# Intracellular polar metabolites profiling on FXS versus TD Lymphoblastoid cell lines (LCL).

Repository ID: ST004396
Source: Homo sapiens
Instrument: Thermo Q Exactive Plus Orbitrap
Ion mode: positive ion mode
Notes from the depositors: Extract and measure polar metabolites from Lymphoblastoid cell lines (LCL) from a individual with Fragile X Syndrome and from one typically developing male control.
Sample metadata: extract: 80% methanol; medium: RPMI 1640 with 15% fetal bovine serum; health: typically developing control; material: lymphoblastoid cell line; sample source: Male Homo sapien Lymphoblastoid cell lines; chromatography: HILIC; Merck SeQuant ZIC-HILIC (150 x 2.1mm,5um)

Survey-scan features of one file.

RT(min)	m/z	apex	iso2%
6.01	266.075	1.6e5	-
6.01	205.082	1.3e5	-
6.01	149.060	4.7e4	-
6.01	222.097	4.3e4	-
6.01	282.049	3.9e4	-
6.01	267.155	3.5e4	-
6.01	167.082	2.3e4	-
6.03	228.098	1.6e5	-
6.03	176.092	7.3e4	-
6.03	119.016	5.0e4	-
6.03	342.337	4.6e4	-
6.03	105.104	4.2e4	-
6.03	240.142	3.2e4	-
6.03	87.056	3.2e4	-
6.03	198.113	3.1e4	-
6.03	614.484	3.1e4	-
6.03	123.117	3.1e4	-
6.03	115.095	2.9e4	-
6.03	187.144	2.9e4	-
6.03	199.015	2.7e4	-
6.06	170.118	2.2e5	-
6.06	168.946	5.9e4	-
6.06	180.044	5.8e4	-
6.06	121.105	2.8e4	-
6.06	106.112	2.8e4	-
6.06	168.066	2.8e4	-
6.06	238.180	2.3e4	-
6.06	131.082	2.2e4	-
6.06	147.055	2.2e4	-
6.08	205.118	5.0e4	-
6.08	168.138	4.8e4	-
6.08	137.984	4.1e4	-
6.10	157.061	7.0e4	-
6.10	154.123	4.2e4	-
6.10	230.113	2.7e4	-
6.10	170.081	2.2e4	-
6.13	120.066	5.3e4	-
6.13	145.097	5.2e4	-
6.13	234.918	4.8e4	-
6.13	124.042	4.5e4	-
6.13	367.143	3.9e4	-
6.13	132.089	3.6e4	-
6.13	250.892	3.0e4	-
6.15	115.123	3.4e5	-
6.15	204.134	3.1e5	-
6.15	120.973	6.4e4	-
6.15	202.922	4.0e4	-
6.15	138.091	4.0e4	-
6.15	235.913	3.0e4	-
6.15	138.128	2.9e4	-
6.15	184.920	2.9e4	-
6.15	274.910	2.8e4	-
6.15	149.074	2.7e4	-
6.15	141.102	2.6e4	-
6.15	314.049	2.1e4	-
6.15	159.157	2.0e4	-
6.18	193.118	1.1e5	-
6.18	201.164	5.0e4	-
6.18	103.087	4.9e4	-
6.18	128.107	4.1e4	-
6.18	105.045	3.2e4	-
6.18	168.077	3.1e4	-
6.18	339.264	3.0e4	-
6.18	203.062	2.9e4	-
6.18	365.207	2.8e4	-
6.18	190.013	2.7e4	-
6.18	96.064	2.3e4	-
6.18	198.149	2.1e4	-
6.20	282.120	1.8e5	-
6.20	152.057	1.6e5	-
6.20	182.048	1.1e5	-
6.20	186.944	8.6e4	-
6.20	174.039	6.5e4	-
6.20	226.936	4.0e4	-
6.20	163.133	3.9e4	-
6.20	126.103	3.5e4	-
6.20	274.057	3.0e4	-
6.20	161.133	2.7e4	-
6.20	89.060	2.7e4	-
6.20	165.102	2.2e4	-
6.20	116.144	2.0e4	-
6.23	144.928	1.8e5	-
6.23	187.108	1.4e5	-
6.23	172.133	1.3e5	-
6.23	194.048	1.1e5	-
6.23	141.051	9.6e4	-
6.23	237.185	5.6e4	-
6.23	236.149	3.4e4	-
6.23	150.077	2.6e4	-
6.23	136.950	2.4e4	-
6.23	167.118	2.4e4	-
6.25	211.169	7.3e4	-
6.25	122.007	5.9e4	-
6.25	220.133	4.4e4	-
6.25	296.052	4.1e4	-
6.25	172.146	2.9e4	-
6.25	74.024	2.3e4	-
6.25	195.088	2.3e4	-
6.25	162.091	1.9e4	-
6.27	203.139	2.1e5	-
6.27	275.091	3.2e4	-
6.27	452.394	3.1e4	-
6.27	228.123	2.8e4	-
6.30	147.076	1.5e5	-
6.30	134.081	1.4e5	-
6.30	198.124	8.2e4	-
6.30	238.074	6.1e4	-
6.30	165.068	5.5e4	-
6.30	229.118	3.2e4	-
6.32	89.108	1.0e5	-
6.32	164.930	5.6e4	-
6.32	104.111	5.3e4	-
6.32	154.086	3.0e4	-
6.32	206.154	3.0e4	-
6.32	174.087	2.2e4	-
6.35	129.102	2.6e5	-
6.35	127.050	2.0e5	-
6.35	342.336	4.9e4	-
6.35	133.086	2.4e4	-
6.35	140.071	2.3e4	-
6.37	166.072	3.1e5	-
6.37	178.107	1.5e5	-
6.37	221.075	8.6e4	-
6.37	160.116	5.1e4	-
6.37	212.033	4.7e4	-
6.37	118.090	4.4e4	-
6.37	146.092	3.7e4	-
6.37	166.975	3.2e4	-
6.37	300.202	2.9e4	-
6.37	167.093	2.4e4	-
6.37	134.097	2.4e4	-
6.37	273.048	2.2e4	-
6.37	153.091	2.0e4	-
6.40	124.087	1.7e5	-
6.40	188.054	1.2e5	-
6.40	160.133	7.5e4	-
6.40	162.050	7.5e4	-
6.40	257.074	5.3e4	-
6.40	256.059	5.0e4	-
6.40	182.190	5.0e4	-
6.40	93.070	4.4e4	-
6.40	175.071	3.0e4	-
6.40	377.229	3.0e4	-
6.40	204.227	2.6e4	-
6.40	220.925	2.5e4	-
6.40	760.584	2.5e4	-
6.40	141.114	2.5e4	-
6.40	200.128	2.2e4	-
6.42	171.096	1.2e5	-
6.42	158.118	1.1e5	-
6.42	198.974	7.8e4	-
6.42	220.040	7.4e4	-
6.42	212.085	7.3e4	-
6.42	212.106	6.7e4	-
6.42	257.153	6.7e4	-
6.42	202.043	6.4e4	-
6.42	217.118	5.8e4	-
6.42	217.159	3.7e4	-
6.42	155.082	2.9e4	-
6.42	446.167	2.8e4	-
6.42	188.176	2.2e4	-
6.44	119.086	1.0e5	-
6.44	253.180	5.8e4	-
6.44	212.104	5.5e4	-
6.44	166.046	2.8e4	-
6.44	87.056	2.7e4	-
6.44	224.164	2.2e4	-
6.47	166.065	8.0e4	-
6.47	143.082	7.0e4	-
6.47	284.099	6.6e4	-
6.47	235.169	3.5e4	-
6.47	169.097	2.6e4	-
6.49	160.108	1.1e5	-
6.49	206.025	6.7e4	-
6.49	96.081	6.5e4	-
6.49	279.232	5.5e4	-
6.49	243.185	4.7e4	-
6.49	239.128	4.5e4	-
6.49	133.076	3.2e4	-
6.49	102.055	2.0e4	-
6.52	194.102	3.2e5	-
6.52	306.081	1.2e5	-
6.52	383.217	4.9e4	-
6.52	78.956	4.8e4	-
6.52	512.416	3.4e4	-
6.52	175.148	3.2e4	-
6.52	212.149	2.7e4	-
6.54	378.133	2.8e5	-
6.54	156.102	2.4e5	-
6.54	132.077	9.0e4	-
6.57	116.047	2.3e5	-
6.57	98.060	1.6e5	-
6.57	200.027	1.4e5	-
6.57	328.162	1.3e5	-
6.57	322.055	6.1e4	-
6.57	232.169	5.2e4	-
6.57	97.040	4.4e4	-
6.61	115.465	1.8e5	-
6.61	390.148	1.6e5	-
6.61	251.054	1.2e5	-
